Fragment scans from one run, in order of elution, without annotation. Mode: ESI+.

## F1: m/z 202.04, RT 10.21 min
108.046	1000
80.051	199
175.035	185
84.961	108
109.049	102
101.952	95
137.966	76
72.880	67
96.940	60
156.083	58
93.059	57
160.991	50
115.041	48
198.228	45

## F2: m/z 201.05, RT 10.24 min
108.046	1000
80.051	146
88.077	106
102.093	90
137.966	89
101.952	82
93.059	79
57.071	45
113.966	44
81.071	41
156.083	39
114.950	37
109.049	35
130.968	35

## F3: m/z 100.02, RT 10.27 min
56.966	1000
55.056	693
83.087	576
93.059	370
89.977	117
59.062	113
71.051	105
59.051	89

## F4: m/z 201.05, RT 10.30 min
108.046	1000
80.051	215
88.077	151
101.952	134
156.082	62
102.093	53
84.961	51
69.072	46
57.071	39
114.950	34
89.978	32
93.059	30
72.939	28

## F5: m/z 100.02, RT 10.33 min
56.966	1000
55.056	903
83.087	874
93.059	386
59.051	269
81.071	165
59.062	146
83.051	126
58.030	92
69.035	83
53.040	79
81.059	78
54.922	45

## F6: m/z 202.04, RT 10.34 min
108.046	1000
80.051	212
84.962	122
101.952	120
175.035	67
157.052	61
133.052	52
109.050	45
93.059	45
116.965	42
115.041	41
137.966	36
114.950	36
113.877	35

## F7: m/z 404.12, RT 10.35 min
149.047	1000
360.243	468
151.027	376
361.245	367
150.047	359
151.044	130
97.030	124
362.238	100
167.059	81
256.895	64
357.709	60
240.121	60
203.871	60
150.143	59

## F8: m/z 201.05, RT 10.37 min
108.046	1000
80.051	199
88.078	106
137.966	90
93.059	80
175.034	73
156.083	67
184.078	60
102.093	58
113.965	54
159.948	54
130.968	33
114.950	30
101.952	30

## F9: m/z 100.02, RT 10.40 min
83.087	1000
55.056	930
56.966	685
89.974	226
83.051	213
81.071	172
59.051	148
66.943	142
59.062	138

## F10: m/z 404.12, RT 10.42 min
149.047	1000
151.026	483
361.244	418
151.044	371
360.241	166
150.047	143
152.026	117
97.030	113
402.375	92
84.082	83
89.979	73
72.883	64

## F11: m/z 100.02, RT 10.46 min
55.056	1000
56.966	928
83.087	819
93.059	358
81.071	250
59.062	192
81.059	184
68.054	144
55.031	139
59.920	129
70.049	124

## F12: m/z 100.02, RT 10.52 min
55.056	1000
56.966	952
83.087	815
93.059	582
81.071	189
59.051	185
59.062	177
83.051	156
71.051	145
81.059	109
58.030	101
64.934	78

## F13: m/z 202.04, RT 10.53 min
108.046	1000
80.051	279
175.036	140
113.877	85
109.050	84
76.001	59
72.883	59
74.106	57
53.915	53

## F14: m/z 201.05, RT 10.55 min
108.046	1000
80.051	112
137.966	79
70.926	57
95.989	52
57.072	47

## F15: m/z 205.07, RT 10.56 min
149.025	1000
57.072	170
121.030	104
65.040	30
150.029	24
113.875	23
85.030	21

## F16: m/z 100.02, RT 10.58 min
83.087	1000
55.056	832
56.966	762
93.059	471
59.051	380
83.051	160
59.062	134
81.059	107
69.035	104
72.882	99
58.067	98
89.976	92
53.040	83
90.101	74

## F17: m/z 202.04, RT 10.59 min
108.046	1000
80.051	166
175.035	83
109.050	68
115.041	59
101.952	59
137.966	56
160.993	54
84.962	52
133.052	51
129.020	50
72.881	44
191.800	40
54.062	34

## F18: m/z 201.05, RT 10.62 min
108.046	1000
80.051	283
89.975	97
156.083	77
109.009	70
57.071	66
74.992	55

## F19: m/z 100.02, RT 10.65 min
83.087	1000
55.056	963
93.059	558
56.966	516
89.976	174
59.051	160
59.062	127
83.051	120
58.066	79
63.057	77

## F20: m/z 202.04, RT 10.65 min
108.046	1000
80.051	332
175.034	97
84.961	83
109.050	77
68.998	61
156.083	61
166.200	53
72.939	51
93.072	50
104.885	45

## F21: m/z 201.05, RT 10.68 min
108.046	1000
80.051	196
88.077	121
137.966	58
89.978	48
175.034	45
159.950	45
80.945	40
102.093	40
156.083	40
72.939	37
69.072	37
72.883	35
57.071	35

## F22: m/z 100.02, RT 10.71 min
55.056	1000
83.087	784
56.966	334
59.051	243
93.059	230
83.051	137

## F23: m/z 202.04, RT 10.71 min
108.046	1000
175.034	96
80.051	94
133.052	93
115.041	91
93.059	74
89.974	66
157.054	60
109.050	60
189.073	56

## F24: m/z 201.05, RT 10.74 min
108.046	1000
80.051	189
88.077	95
89.975	58
93.059	52
113.877	52
137.965	51
72.879	48
69.071	44
57.071	41
163.850	39
156.084	39
67.056	36
70.884	34

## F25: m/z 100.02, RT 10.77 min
55.056	1000
83.087	928
56.966	564
93.059	264
59.051	135
71.051	127
59.062	121

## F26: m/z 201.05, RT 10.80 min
108.046	1000
80.051	176
88.077	123
81.071	64
67.056	61
93.059	48
156.083	44
175.034	44
137.966	44
55.056	43
114.951	42
95.087	40
57.071	38
109.049	37

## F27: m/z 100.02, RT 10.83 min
55.056	1000
83.087	998
56.966	659
93.059	334
59.062	187
80.885	173
81.071	161
81.059	153
83.051	152
72.882	151
58.067	124
63.081	121

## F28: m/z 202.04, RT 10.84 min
108.046	1000
80.051	183
175.035	167
72.881	116
95.088	104
81.072	98
167.992	83
108.916	77
50.069	68

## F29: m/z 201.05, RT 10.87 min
108.046	1000
80.051	249
88.078	183
67.056	170
81.072	82
137.966	79
102.093	63
191.156	53
91.056	50
113.878	49
95.087	49
93.072	48
89.978	48
57.072	45

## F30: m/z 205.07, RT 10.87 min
149.025	1000
57.071	205
121.031	198
113.876	49
154.818	44
65.040	42
106.970	40
80.940	35

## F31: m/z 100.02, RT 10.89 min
83.087	1000
55.056	786
56.966	465
93.059	462
59.051	190
81.071	188
83.051	142
59.062	132
69.035	100
81.059	92
73.066	77
89.973	74
70.007	62
57.032	60

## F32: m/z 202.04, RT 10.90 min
108.046	1000
80.051	201
175.035	161
95.087	140
72.881	136
115.041	130
147.002	99
113.881	87
53.038	68

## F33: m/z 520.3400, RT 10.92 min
148.041	1000
106.031	302
122.062	160
73.048	143
149.046	98
107.088	91
470.395	90
366.739	85
113.875	85
89.979	78
72.881	76
146.159	76
307.066	74
113.882	67

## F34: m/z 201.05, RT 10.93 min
108.046	1000
88.077	400
81.071	303
95.087	133
102.093	124
80.051	117
69.071	114
55.056	92
156.082	88
74.062	85
64.903	83
184.174	82
93.087	64
67.056	62

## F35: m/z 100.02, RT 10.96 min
83.087	1000
55.056	898
93.059	487
83.051	380
56.966	352
59.062	200
81.071	174
59.051	141
81.059	133
79.056	97
72.882	88
58.067	74
73.066	73
55.940	72

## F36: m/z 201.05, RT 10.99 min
108.046	1000
81.072	239
80.051	144
67.056	104
95.087	104
88.077	97
137.966	94
113.873	70
74.061	55
95.990	54
79.056	54
72.881	52
55.056	52

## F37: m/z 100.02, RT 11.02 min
55.056	1000
83.087	925
56.966	474
93.059	349
81.072	343
59.062	284
59.051	247
83.051	232
69.035	143
58.067	131
58.030	101
81.059	99
80.051	56
89.976	55

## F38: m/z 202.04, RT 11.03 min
108.046	1000
80.051	192
157.052	187
115.041	181
175.035	99
133.052	91
121.103	75
137.966	74
81.072	72
129.020	67
69.071	65
55.056	64
116.966	61
95.087	55

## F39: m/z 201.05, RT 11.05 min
108.046	1000
88.077	135
80.051	135
156.083	86
89.978	85
137.966	78
81.071	66
93.059	66
67.056	62
69.071	55
72.881	54

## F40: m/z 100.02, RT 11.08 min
83.087	1000
55.056	721
56.966	400
81.071	208
93.059	193
59.062	183
59.051	109
69.035	92
53.040	85
72.880	83
60.975	77

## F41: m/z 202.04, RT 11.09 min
108.046	1000
175.034	314
80.051	305
157.052	286
81.071	132
93.059	118
133.051	118
115.041	106
129.020	104
137.966	86
114.950	83
72.882	77
67.056	77
189.152	74

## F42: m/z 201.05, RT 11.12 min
108.046	1000
88.078	243
80.051	166
175.034	99
81.072	80
102.094	75
57.071	73
113.875	73
85.067	71
69.071	60
60.046	57
89.974	53
98.986	50
93.059	50

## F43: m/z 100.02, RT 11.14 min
83.087	1000
55.056	825
59.051	190
59.062	187
93.059	158
72.882	157
56.966	147
81.071	125
89.978	123
52.965	95

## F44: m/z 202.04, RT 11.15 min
108.046	1000
133.051	140
80.051	134
175.035	125
115.041	120
157.052	117
81.072	91
113.878	91
155.062	66
95.088	63
199.087	62
57.969	57
132.960	57
65.040	45

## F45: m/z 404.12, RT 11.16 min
149.047	1000
151.042	612
151.026	379
372.100	355
150.046	272
361.242	265
360.241	235
329.084	215
167.057	128
344.104	113
95.087	68
235.100	63
362.239	60
253.111	59

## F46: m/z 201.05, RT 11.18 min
108.046	1000
88.077	415
80.051	248
102.093	108
60.046	95
57.071	94
81.072	70
120.891	70
71.051	68
67.056	67
85.066	65
95.087	62
79.888	57
53.034	48

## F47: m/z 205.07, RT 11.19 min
149.025	1000
57.071	151
121.030	126
65.040	38
85.030	34
118.047	28
80.964	26
62.940	23
81.071	22

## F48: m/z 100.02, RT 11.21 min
83.087	1000
55.056	882
59.062	340
93.059	327
56.966	301
59.051	248
81.072	238
69.035	171
58.067	126
83.051	122
71.051	77
81.059	71
58.030	63
79.056	63

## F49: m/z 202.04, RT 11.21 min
108.046	1000
157.052	182
80.051	179
81.071	118
175.036	115
67.056	114
89.977	106
157.891	100
192.183	93
107.063	90
101.951	88
59.939	77

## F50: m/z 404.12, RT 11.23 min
149.047	1000
151.041	539
151.027	445
372.100	432
360.242	372
361.242	344
150.046	315
329.082	209
167.057	168
344.107	71
362.241	70
169.037	69
156.046	64
373.104	62

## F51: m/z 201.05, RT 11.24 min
108.046	1000
88.077	496
57.071	369
102.093	222
74.062	128
80.051	115
67.056	94
81.072	87
55.056	79
113.876	72
137.966	65
95.088	64
72.881	63
111.046	59

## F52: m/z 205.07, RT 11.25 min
149.025	1000
87.046	255
57.071	244
121.030	69
113.876	42
110.866	39
60.968	38
72.881	36

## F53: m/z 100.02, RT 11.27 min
83.087	1000
55.056	896
56.966	236
59.051	232
93.059	224
59.062	224
81.071	203
83.051	190
60.046	114
80.875	101
89.977	83
71.885	80

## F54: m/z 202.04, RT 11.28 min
108.046	1000
80.051	169
157.052	154
81.072	151
115.041	124
55.056	100
78.061	86
72.881	86
68.999	84

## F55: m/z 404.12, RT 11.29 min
149.047	1000
151.026	765
372.102	571
150.047	357
151.043	287
329.082	252
361.244	239
344.106	200
81.072	152
152.025	141
360.241	88
105.072	84
69.035	80
156.046	79

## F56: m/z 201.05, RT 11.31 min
108.046	1000
88.077	313
57.071	117
72.881	87
102.093	84
83.051	78
60.947	66
72.912	59
80.052	58

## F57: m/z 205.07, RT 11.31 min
149.025	1000
87.046	245
57.071	203
113.966	52
103.962	51
113.878	50
52.079	42

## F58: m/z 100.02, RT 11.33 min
83.087	1000
55.056	950
59.062	297
59.051	276
81.072	251
56.966	228
93.059	228
83.051	218
58.067	175
69.035	165
81.059	123
71.051	69
58.030	65
53.040	55

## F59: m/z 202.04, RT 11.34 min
108.046	1000
55.056	151
175.035	147
98.062	102
72.881	102
70.065	99
69.071	96
57.072	78

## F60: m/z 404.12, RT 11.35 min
372.100	1000
149.047	999
361.243	668
360.241	592
150.047	391
151.026	374
69.035	310
329.084	284
362.244	266
344.107	264
151.043	226
172.042	117
373.106	99
233.033	91

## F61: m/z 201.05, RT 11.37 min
108.046	1000
57.071	317
80.051	168
88.077	157
81.072	137
102.093	108
91.056	95
82.923	79
113.876	78
95.087	77
188.060	73
99.046	71

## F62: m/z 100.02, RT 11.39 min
55.056	1000
83.087	947
59.062	457
93.059	391
59.051	320
56.966	214
81.072	125
69.035	116
58.067	101
83.051	99
81.059	88
58.030	75
89.977	73
79.056	65

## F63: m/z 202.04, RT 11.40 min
108.046	1000
80.051	267
157.052	247
175.035	238
57.071	217
115.041	138
133.051	109
95.087	100
81.071	90
67.056	83
68.999	82
55.056	71
72.880	70
113.876	70

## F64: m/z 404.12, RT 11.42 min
149.047	1000
372.101	595
151.026	500
150.046	367
329.082	334
361.245	277
151.044	216
360.243	206
344.107	200
69.035	164
167.058	151
362.242	83
81.071	79
169.038	72

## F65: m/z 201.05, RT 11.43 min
108.046	1000
57.071	253
95.088	226
175.036	122
88.077	121
80.051	87
137.966	84
69.072	75
67.056	74
113.878	72
89.978	72
148.873	71
102.093	69
156.083	63

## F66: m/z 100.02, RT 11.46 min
83.087	1000
55.056	679
59.062	182
59.051	174
71.035	111
56.983	104

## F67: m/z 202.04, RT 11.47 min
108.046	1000
115.041	302
133.052	213
57.071	211
175.035	194
80.051	120
95.087	117
68.999	94
157.052	94
81.072	84
67.056	81
129.020	80
114.950	77
91.056	69

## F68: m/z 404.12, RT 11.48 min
149.047	1000
151.026	531
150.046	437
372.100	415
329.083	261
361.244	230
360.243	229
151.044	199
344.107	123
172.042	115
69.035	101
362.242	94
233.033	92
95.087	91

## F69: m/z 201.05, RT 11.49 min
108.046	1000
88.077	566
80.051	174
102.094	166
57.071	159
55.056	156
90.894	123
72.880	102
64.916	97

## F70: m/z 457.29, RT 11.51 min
165.057	1000
286.182	258
67.056	113
81.072	83
91.056	83
95.087	74
79.056	71
105.072	66
274.142	57
134.133	54
93.072	52
127.077	52
202.088	52
376.110	51

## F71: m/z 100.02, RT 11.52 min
83.087	1000
55.056	710
93.059	371
59.062	353
59.051	171
58.030	115
89.978	101
71.051	92
81.072	90
58.959	90
68.970	85
71.943	79
56.966	65

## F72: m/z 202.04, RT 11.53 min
108.046	1000
157.052	191
115.041	189
175.035	152
133.051	132
80.051	116
81.072	101
68.999	84
79.056	81
67.056	80
113.876	79
57.071	77
137.966	74
89.979	71

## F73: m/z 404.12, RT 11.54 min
372.101	1000
149.047	843
361.246	378
151.026	369
329.084	347
150.048	286
360.243	253
362.244	115
344.106	109
167.057	109
152.026	108
172.041	94
151.044	86
216.069	84

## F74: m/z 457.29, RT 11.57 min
165.057	1000
286.183	455
181.052	269
67.056	118
385.202	98
81.071	93
91.056	86
215.073	81
233.085	74
113.879	72
455.487	68
89.976	64

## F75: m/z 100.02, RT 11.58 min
55.056	1000
83.087	870
59.062	352
59.051	290
81.072	243
93.059	183
69.035	160
56.966	147
58.067	142
83.051	81
58.030	73
81.059	70
71.051	69
79.056	50

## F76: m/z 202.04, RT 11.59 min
108.046	1000
157.052	365
133.052	339
175.035	321
81.071	159
80.051	147
115.041	114
129.020	114
105.020	99
72.882	92
131.088	88
89.977	87
68.999	87
99.046	84

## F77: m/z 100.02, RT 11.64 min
83.087	1000
55.056	927
59.062	464
59.051	305
81.072	239
93.059	232
69.035	172
83.051	168
58.067	167
56.966	130
53.040	63
79.056	60
71.051	59
81.059	56

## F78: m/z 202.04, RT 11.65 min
108.046	1000
113.877	180
67.056	146
100.937	137
167.987	135
66.901	124
85.035	124
89.976	122
80.052	121
56.065	120

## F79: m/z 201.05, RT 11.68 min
108.046	1000
88.077	406
80.051	248
81.071	208
102.093	196
175.035	182
67.056	174
137.966	161
69.071	151
57.071	99
159.948	94
99.046	85
127.041	84
109.103	73

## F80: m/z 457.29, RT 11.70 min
286.183	1000
202.089	271
67.056	224
91.056	120
95.087	102
81.072	101
181.052	84
385.210	81
69.071	80
109.103	77
151.041	76
267.245	69
187.079	67
435.880	63

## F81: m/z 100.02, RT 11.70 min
55.056	1000
83.087	704
59.062	403
59.051	253
81.072	184
56.966	101
89.974	98

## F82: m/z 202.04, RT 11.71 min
108.046	1000
175.035	312
157.052	250
115.041	221
80.051	218
81.071	212
133.051	201
67.056	105
68.999	98
129.020	96
127.041	91
69.071	86
95.087	74
114.950	73

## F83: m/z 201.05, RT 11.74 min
108.046	1000
88.077	450
57.071	236
81.071	213
80.051	206
67.056	117
69.072	112
102.093	106
175.035	99
95.087	93
114.950	83
55.056	79
127.041	78
96.939	75

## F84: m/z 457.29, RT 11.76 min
286.183	1000
202.088	389
91.056	159
95.088	60
304.195	59
67.056	55
81.072	55
55.056	51
385.203	50
123.046	47
105.071	47
151.041	46
405.972	43
79.056	42

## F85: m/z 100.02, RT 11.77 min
83.087	1000
55.056	798
59.062	336
59.051	257
93.059	197
81.072	196
58.067	190
69.035	173
56.966	113
83.051	72
71.051	59
79.056	50
81.059	49
58.030	45

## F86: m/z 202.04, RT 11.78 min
108.046	1000
175.034	277
95.088	178
127.041	159
81.072	157
68.999	155
89.978	153
80.051	143
72.883	134
57.072	124
67.056	119

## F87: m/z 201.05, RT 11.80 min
108.046	1000
88.078	330
102.093	207
57.071	184
182.820	161
89.977	117

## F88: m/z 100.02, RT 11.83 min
55.056	1000
83.087	875
59.062	224
59.051	186

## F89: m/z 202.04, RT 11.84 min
108.046	1000
175.035	547
133.051	206
157.052	200
115.041	180
95.087	167
67.056	166
68.999	151
109.103	145
81.071	136
80.051	129
55.056	114
113.877	112
91.056	101

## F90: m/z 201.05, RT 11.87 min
108.046	1000
88.077	569
102.093	327
57.071	303
175.035	262
74.062	199
55.056	123
69.071	116
80.051	114
67.056	105
95.088	103
81.072	94
83.087	89
114.950	82

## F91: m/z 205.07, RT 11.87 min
149.025	1000
121.030	109
57.071	103
72.880	56
113.878	47
52.070	39

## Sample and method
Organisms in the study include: Bacteria, Fungi
Acquired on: Q Exactive Plus
This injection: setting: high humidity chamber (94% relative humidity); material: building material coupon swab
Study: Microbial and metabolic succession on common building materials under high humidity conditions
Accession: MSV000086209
